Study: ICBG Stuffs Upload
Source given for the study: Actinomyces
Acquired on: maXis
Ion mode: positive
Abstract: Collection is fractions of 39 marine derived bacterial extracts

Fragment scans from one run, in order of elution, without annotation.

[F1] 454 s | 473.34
- major, > 50 %: 473.35
- moderate, 10–50 %: 63.15, 124.02, 130.83, 135.00, 179.78, 225.04, 229.11, 273.12, 289.15, 308.67, 309.23, 373.19, 382.61, 405.28, 410.61, 471.29, 473.41
- minor, ≤ 10 %: 403.38, 445.32, 446.26, 459.34

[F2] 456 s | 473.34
- major, > 50 %: 473.35
- moderate, 10–50 %: 135.00, 140.09, 189.09, 197.08, 211.71, 228.52, 230.93, 242.94, 262.91, 267.13, 275.17, 297.20, 336.17, 362.23, 364.18, 373.23, 401.95, 413.16, 457.32, 460.14, 473.39

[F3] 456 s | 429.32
- major, > 50 %: 429.32
- moderate, 10–50 %: 105.07, 158.97, 159.97, 243.44, 329.21, 333.16, 371.22, 418.49, 429.24
- minor, ≤ 10 %: 226.94, 426.32

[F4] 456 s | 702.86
- major, > 50 %: 226.95
- moderate, 10–50 %: 137.05, 137.13, 158.96, 294.95, 362.32, 362.86, 362.91, 365.20, 419.31, 431.25, 463.20, 509.30, 544.72, 604.38, 605.37, 638.77, 684.85, 688.69, 699.48, 699.98, 700.02

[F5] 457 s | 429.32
- major, > 50 %: 429.32
- moderate, 10–50 %: 90.98, 98.15, 158.97, 190.55, 191.10, 226.95, 311.29, 359.22, 361.20, 361.26, 429.23, 429.39
- minor, ≤ 10 %: 204.98, 300.90, 399.78, 421.40, 428.92

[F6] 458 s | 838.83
- major, > 50 %: 226.95
- moderate, 10–50 %: 60.17, 148.39, 155.07, 158.96, 194.53, 198.99, 227.95, 294.94, 322.87, 411.31, 497.46, 502.48, 564.82, 572.54, 592.41, 604.26, 610.74, 724.72, 835.73, 836.56, 836.60

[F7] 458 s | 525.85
- major, > 50 %: 525.86
- moderate, 10–50 %: 101.06, 137.06, 146.92, 184.89, 203.14, 223.18, 245.24, 252.87, 264.13, 264.95, 391.32, 426.79, 433.84, 442.29, 487.29, 497.82, 506.34, 517.41, 523.35, 523.78, 525.81

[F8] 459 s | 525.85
- major, > 50 %: 525.85
- moderate, 10–50 %: 75.19, 105.07, 175.08, 184.89, 198.99, 200.01, 247.10, 286.18, 304.05, 322.86, 324.32, 344.84, 348.18, 360.85, 386.27, 411.02, 445.66, 459.68, 483.30, 491.80, 494.79

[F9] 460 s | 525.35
- major, > 50 %: 525.35
- moderate, 10–50 %: 107.08, 131.08, 175.13, 224.92, 245.16, 252.88, 275.15, 332.87, 339.23, 342.25, 344.83, 350.84, 362.29, 384.17, 417.29, 457.27, 463.09, 463.25, 523.27, 525.26, 525.44

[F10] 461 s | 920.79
- major, > 50 %: 58.22, 159.01, 164.08, 164.88, 200.99, 226.95, 237.10, 321.86, 321.93, 341.94, 362.92, 393.83, 463.94, 493.29, 507.95, 541.27, 636.78, 656.00, 678.04, 719.06, 789.98, 790.05

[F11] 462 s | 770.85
- major, > 50 %: 226.95
- moderate, 10–50 %: 158.96, 184.89, 190.17, 214.33, 237.14, 244.95, 248.18, 294.94, 316.17, 341.17, 351.12, 361.23, 362.94, 415.29, 425.03, 428.78, 471.37, 510.80, 558.31, 570.38, 623.40

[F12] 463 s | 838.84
- major, > 50 %: 226.95
- moderate, 10–50 %: 87.34, 134.95, 136.00, 158.97, 159.96, 175.08, 181.09, 224.92, 232.73, 240.89, 294.94, 371.20, 373.24, 430.92, 443.40, 496.86, 520.80, 658.80, 676.96, 766.00, 802.04

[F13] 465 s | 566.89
- major, > 50 %: 116.18, 158.96, 197.11, 226.95, 229.02, 563.38
- moderate, 10–50 %: 82.84, 151.02, 155.07, 184.89, 193.09, 202.10, 273.15, 277.19, 289.14, 337.23, 344.87, 381.18, 443.32, 453.29, 464.31, 565.36

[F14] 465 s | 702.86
- major, > 50 %: 226.95
- moderate, 10–50 %: 70.04, 97.50, 121.89, 123.04, 146.05, 158.97, 227.95, 235.08, 259.75, 262.15, 349.16, 362.92, 374.31, 400.87, 454.95, 460.33, 612.53, 671.53, 698.95, 699.46, 700.47

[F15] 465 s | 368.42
- major, > 50 %: 368.42
- moderate, 10–50 %: 153.13, 184.88, 205.72, 224.65, 258.63, 304.16, 366.55, 368.48, 368.82
- minor, ≤ 10 %: 306.81, 368.55

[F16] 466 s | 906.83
- major, > 50 %: 226.95, 607.90
- moderate, 10–50 %: 134.09, 158.97, 164.08, 164.62, 222.21, 227.35, 294.92, 294.95, 304.98, 374.14, 379.21, 430.91, 466.76, 505.42, 509.35, 676.73, 706.87, 737.11, 817.91, 875.09

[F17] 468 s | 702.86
- major, > 50 %: 158.96, 226.95
- moderate, 10–50 %: 105.05, 146.82, 156.98, 158.98, 161.10, 227.96, 287.09, 294.95, 295.07, 298.92, 321.08, 352.85, 362.24, 377.21, 481.30, 558.93, 577.32, 671.38, 699.49, 699.68

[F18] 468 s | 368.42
- major, > 50 %: 368.42
- moderate, 10–50 %: 93.65, 109.18, 121.10, 329.25
- minor, ≤ 10 %: 135.47, 206.81, 237.11, 309.13, 326.15

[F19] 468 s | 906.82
- major, > 50 %: 226.95
- moderate, 10–50 %: 125.03, 135.00, 182.89, 203.68, 216.35, 216.67, 227.00, 252.88, 261.43, 358.75, 361.27, 362.91, 412.96, 426.31, 430.93, 431.23, 571.14, 594.73, 607.77, 709.71, 903.59

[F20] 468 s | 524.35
- major, > 50 %: 52.44, 184.89, 257.87, 304.92, 309.19, 322.17, 327.22, 364.83, 390.88, 427.27, 494.29, 506.38, 520.31, 521.46, 522.30, 522.61, 524.32, 524.36
- moderate, 10–50 %: 222.92, 435.30, 524.46, 524.53

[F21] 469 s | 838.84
- major, > 50 %: 158.97, 226.95, 362.93
- moderate, 10–50 %: 146.91, 162.64, 196.17, 226.98, 227.96, 228.95, 229.65, 276.11, 287.16, 331.17, 364.92, 427.13, 527.43, 584.81, 586.51, 597.53, 618.80, 725.70, 801.53

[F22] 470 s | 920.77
- major, > 50 %: 262.91, 361.94, 677.98
- moderate, 10–50 %: 62.55, 153.99, 163.60, 226.96, 235.01, 264.93, 317.19, 321.88, 357.13, 362.92, 371.17, 378.89, 420.86, 678.08, 678.94, 744.74, 789.76, 874.89, 901.86

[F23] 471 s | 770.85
- major, > 50 %: 226.95
- moderate, 10–50 %: 68.14, 135.01, 158.96, 158.99, 180.21, 241.81, 273.23, 290.16, 295.09, 296.89, 340.86, 348.97, 362.93, 377.18, 452.29, 507.79, 583.58, 643.44, 668.38, 697.44, 751.02

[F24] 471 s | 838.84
- major, > 50 %: 226.95
- moderate, 10–50 %: 91.28, 125.77, 158.96, 227.95, 247.16, 273.17, 309.90, 331.19, 350.90, 362.92, 362.96, 388.21, 428.83, 430.91, 431.92, 457.29, 489.79, 587.29, 587.63, 634.88, 807.58

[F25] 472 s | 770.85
- major, > 50 %: 158.96, 226.95
- moderate, 10–50 %: 150.10, 159.97, 183.15, 219.08, 227.96, 270.98, 297.96, 311.25, 370.17, 371.17, 424.24, 430.91, 439.23, 524.78, 593.40, 663.41, 676.10, 737.01, 767.47, 767.51

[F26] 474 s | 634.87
- major, > 50 %: 226.95
- moderate, 10–50 %: 90.44, 120.93, 137.67, 151.79, 158.96, 261.14, 279.12, 309.14, 309.43, 312.88, 337.15, 365.20, 375.20, 379.25, 407.22, 505.35, 533.47, 574.34, 590.76, 598.70, 632.48

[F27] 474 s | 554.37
- major, > 50 %: 554.37
- moderate, 10–50 %: 93.87, 101.85, 123.12, 153.06, 180.42, 194.08, 219.03, 230.92, 239.11, 251.12, 308.93, 330.89, 357.14, 365.19, 403.31, 435.81, 449.76, 489.29, 498.43, 537.35, 551.36

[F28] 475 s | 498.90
- major, > 50 %: 158.97, 162.94
- moderate, 10–50 %: 50.96, 90.97, 98.03, 101.06, 123.04, 149.09, 183.51, 184.89, 200.97, 212.05, 226.95, 232.90, 299.24, 345.25, 373.17, 433.32, 443.32, 457.38, 496.31, 496.83

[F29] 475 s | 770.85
- major, > 50 %: 226.95
- moderate, 10–50 %: 59.34, 110.13, 158.97, 228.26, 266.15, 294.92, 294.95, 335.23, 353.85, 357.13, 386.28, 433.31, 435.14, 438.29, 449.79, 667.56, 671.90, 699.41, 749.47, 767.65, 768.80

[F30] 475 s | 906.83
- major, > 50 %: 226.95
- moderate, 10–50 %: 89.95, 122.54, 135.00, 158.96, 211.09, 232.90, 256.96, 292.86, 351.15, 362.92, 379.34, 381.22, 413.27, 424.30, 424.89, 430.91, 558.77, 562.29, 588.78, 632.82, 679.77

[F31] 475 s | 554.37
- major, > 50 %: 554.37
- moderate, 10–50 %: 139.07, 163.08, 170.83, 193.08, 215.00, 217.97, 242.93, 263.16, 298.36, 308.12, 326.12, 327.18, 330.88, 401.85, 423.82, 430.85, 492.79, 505.32, 528.57, 551.37, 552.41

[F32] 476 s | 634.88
- major, > 50 %: 158.96, 226.95
- moderate, 10–50 %: 90.97, 106.91, 112.80, 159.96, 167.14, 202.05, 263.12, 351.21, 368.82, 386.81, 504.36, 518.26, 527.45, 567.32, 567.35, 573.46, 598.37, 631.33, 633.37, 634.92

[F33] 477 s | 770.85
- major, > 50 %: 226.95
- moderate, 10–50 %: 103.67, 158.96, 178.56, 188.11, 216.46, 288.28, 288.93, 362.93, 371.15, 390.36, 397.23, 399.12, 415.32, 430.89, 433.02, 439.15, 455.30, 577.52, 614.78, 624.83, 767.63

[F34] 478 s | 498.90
- major, > 50 %: 158.96
- moderate, 10–50 %: 89.35, 90.97, 134.03, 140.07, 149.05, 162.95, 196.17, 226.95, 252.88, 259.74, 302.89, 305.86, 320.87, 366.90, 369.20, 371.25, 412.29, 452.34, 481.33, 496.81, 497.32

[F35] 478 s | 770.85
- major, > 50 %: 158.96, 226.95
- moderate, 10–50 %: 75.32, 154.50, 193.09, 218.51, 227.96, 263.08, 273.00, 339.18, 345.16, 403.38, 407.19, 409.26, 431.92, 436.81, 487.32, 514.47, 534.43, 571.12, 619.38, 743.81

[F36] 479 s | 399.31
- major, > 50 %: 399.31
- moderate, 10–50 %: 110.11, 132.98, 186.92, 211.10, 232.21, 233.87, 240.92, 359.13, 399.36

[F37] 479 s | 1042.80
- major, > 50 %: 226.95
- moderate, 10–50 %: 158.96, 203.03, 216.14, 223.16, 229.71, 277.13, 279.16, 294.93, 339.34, 356.91, 362.92, 366.91, 409.26, 430.91, 498.89, 498.93, 562.76, 704.52, 715.23, 878.91, 1038.86

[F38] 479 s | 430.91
- major, > 50 %: 158.96, 311.29
- moderate, 10–50 %: 72.28, 119.08, 154.01, 159.00, 231.06, 232.35, 298.55, 299.06, 302.10, 321.13, 345.31, 348.77, 429.30, 429.35, 431.30
- minor, ≤ 10 %: 154.93, 290.22

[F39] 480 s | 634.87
- major, > 50 %: 226.94, 337.02, 393.09, 525.18, 581.24
- moderate, 10–50 %: 48.06, 54.69, 77.74, 141.07, 144.45, 158.96, 162.94, 163.02, 193.09, 276.05, 295.10, 319.30, 338.03, 360.23, 407.82, 526.18, 582.24

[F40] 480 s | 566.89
- major, > 50 %: 226.95
- moderate, 10–50 %: 84.43, 92.98, 100.59, 120.22, 138.03, 158.97, 159.97, 287.19, 340.89, 359.29, 390.85, 391.37, 396.24, 401.22, 434.88, 451.19, 532.82, 536.32, 564.20, 564.39, 565.32

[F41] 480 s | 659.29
- major, > 50 %: 659.29
- moderate, 10–50 %: 142.94, 439.19
- minor, ≤ 10 %: 173.10, 186.83, 205.06, 226.95, 275.12, 293.14, 301.15, 317.17, 361.28, 391.17, 496.82, 509.12, 597.75, 608.41, 627.90, 656.41, 656.56, 657.42, 659.02

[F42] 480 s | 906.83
- major, > 50 %: 226.95
- moderate, 10–50 %: 110.38, 112.42, 147.42, 151.59, 158.96, 159.97, 227.95, 294.94, 349.12, 362.92, 377.62, 430.91, 430.96, 482.79, 615.47, 664.72, 675.29, 678.31, 769.72, 896.61, 906.88

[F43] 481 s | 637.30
- major, > 50 %: 337.02, 581.24
- moderate, 10–50 %: 147.12, 158.96, 161.13, 226.95, 227.05, 239.05, 261.00, 295.11, 338.03, 393.09, 394.09, 469.13, 525.18, 582.24, 637.29
- minor, ≤ 10 %: 162.77, 163.02, 470.12, 526.18, 637.33

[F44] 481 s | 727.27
- major, > 50 %: 659.28
- moderate, 10–50 %: 660.29, 661.29, 666.75, 706.48, 725.65
- minor, ≤ 10 %: 184.89, 220.94, 226.95, 249.10, 333.21, 389.15, 403.29, 470.85, 491.97, 499.05, 528.09, 608.78, 679.30, 685.44, 725.44, 725.62

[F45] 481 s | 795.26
- major, > 50 %: 659.29, 660.29
- moderate, 10–50 %: 158.96, 184.89, 226.96, 252.88, 342.26, 391.16, 456.85, 523.34, 536.76, 543.62, 567.38, 577.75, 597.44, 659.42, 661.31, 674.82, 727.37, 728.30, 769.86, 795.43

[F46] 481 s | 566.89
- major, > 50 %: 158.96
- moderate, 10–50 %: 81.85, 90.98, 109.07, 147.08, 153.05, 226.95, 228.97, 282.29, 304.86, 349.25, 363.28, 390.86, 434.88, 439.02, 451.11, 469.86, 499.46, 501.30, 563.42, 564.36, 565.38

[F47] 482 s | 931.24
- major, > 50 %: 158.97, 226.95, 659.29
- moderate, 10–50 %: 54.78, 64.33, 76.17, 132.99, 152.05, 184.89, 293.08, 293.13, 293.17, 295.16, 320.86, 362.92, 613.81, 660.29, 661.28, 679.46, 724.88, 727.27, 727.34

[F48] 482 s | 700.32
- major, > 50 %: 659.29
- moderate, 10–50 %: 158.96, 226.95, 660.29, 661.28
- minor, ≤ 10 %: 94.31, 123.04, 271.16, 295.21, 362.93, 419.17, 530.44, 540.35, 594.87, 657.60, 659.39, 659.81, 660.65, 662.31, 677.31, 698.14, 700.49

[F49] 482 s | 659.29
- major, > 50 %: 659.28
- moderate, 10–50 %: 214.50, 251.57, 391.16, 394.10, 583.25, 659.45
- minor, ≤ 10 %: 123.04, 184.89, 197.10, 201.13, 205.12, 236.99, 239.01, 250.90, 264.12, 353.83, 382.16, 466.43, 545.46, 581.00, 656.94

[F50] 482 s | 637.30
- major, > 50 %: 158.97, 163.01, 226.95, 337.02, 525.18, 581.24
- moderate, 10–50 %: 65.64, 84.22, 147.11, 162.94, 216.73, 227.95, 242.08, 322.58, 339.04, 393.09, 405.20, 413.05, 582.24, 634.91, 637.30, 637.66

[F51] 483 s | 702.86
- major, > 50 %: 659.29, 660.29
- moderate, 10–50 %: 151.15, 158.97, 163.00, 207.10, 214.90, 219.11, 226.95, 227.95, 265.13, 279.10, 338.11, 369.28, 393.15, 445.41, 652.21, 661.30, 699.47
- minor, ≤ 10 %: 359.88, 649.21, 659.39

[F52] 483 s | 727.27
- major, > 50 %: 659.29, 660.28, 685.44
- moderate, 10–50 %: 184.89, 226.94, 251.24, 257.18, 273.22, 320.88, 345.24, 379.18, 396.25, 407.89, 418.46, 515.45, 521.61, 618.78, 659.37, 685.56, 688.44, 692.46, 695.50

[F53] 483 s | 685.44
- major, > 50 %: 685.43, 685.49
- moderate, 10–50 %: 123.04, 132.98, 196.93, 222.91, 226.94, 329.24, 335.21, 345.23, 371.74, 456.82, 472.17, 510.44, 515.49, 538.86, 584.79, 604.42, 649.42, 667.45, 681.45, 682.10

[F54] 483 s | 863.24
- major, > 50 %: 56.93, 128.95, 158.96, 659.28
- moderate, 10–50 %: 175.04, 197.97, 233.12, 373.15, 384.84, 387.13, 388.16, 393.16, 413.84, 430.95, 497.23, 578.32, 592.78, 661.47, 678.79, 682.76, 695.66, 786.77

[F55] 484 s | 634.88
- major, > 50 %: 226.95
- moderate, 10–50 %: 111.28, 139.07, 158.96, 161.02, 161.13, 163.01, 165.16, 196.99, 197.14, 263.14, 294.94, 296.47, 337.07, 362.93, 423.15, 471.39, 525.16, 552.78, 598.42, 598.90, 609.38

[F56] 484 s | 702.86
- major, > 50 %: 158.96, 226.95
- moderate, 10–50 %: 61.27, 87.05, 107.30, 125.35, 184.07, 227.96, 275.13, 360.40, 362.92, 367.24, 417.38, 467.31, 563.80, 596.68, 621.45, 659.30, 667.44, 700.65, 700.95, 702.79

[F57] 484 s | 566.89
- major, > 50 %: 158.96, 226.95
- moderate, 10–50 %: 69.51, 97.07, 155.19, 160.97, 162.95, 191.07, 227.95, 235.13, 261.11, 265.08, 351.21, 366.89, 392.01, 408.90, 419.35, 488.34, 539.31, 563.39, 563.47, 564.32

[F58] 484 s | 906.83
- major, > 50 %: 226.95
- moderate, 10–50 %: 93.57, 158.96, 207.82, 226.99, 248.12, 294.94, 362.92, 364.93, 371.14, 375.64, 394.23, 430.84, 430.91, 457.41, 588.52, 599.77, 669.25, 745.79, 839.53, 870.07, 876.09

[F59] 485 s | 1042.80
- major, > 50 %: 226.95
- moderate, 10–50 %: 137.00, 158.96, 225.98, 226.98, 227.95, 294.93, 335.31, 356.03, 362.92, 362.95, 401.20, 430.91, 451.82, 498.90, 501.92, 529.78, 566.90, 614.71, 679.09, 721.25, 1042.61

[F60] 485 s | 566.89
- major, > 50 %: 158.96, 226.95
- moderate, 10–50 %: 58.81, 69.81, 90.98, 128.26, 140.12, 162.94, 171.14, 183.34, 221.12, 227.96, 235.13, 257.10, 301.18, 366.92, 421.25, 427.75, 525.32, 527.41, 563.39, 564.86
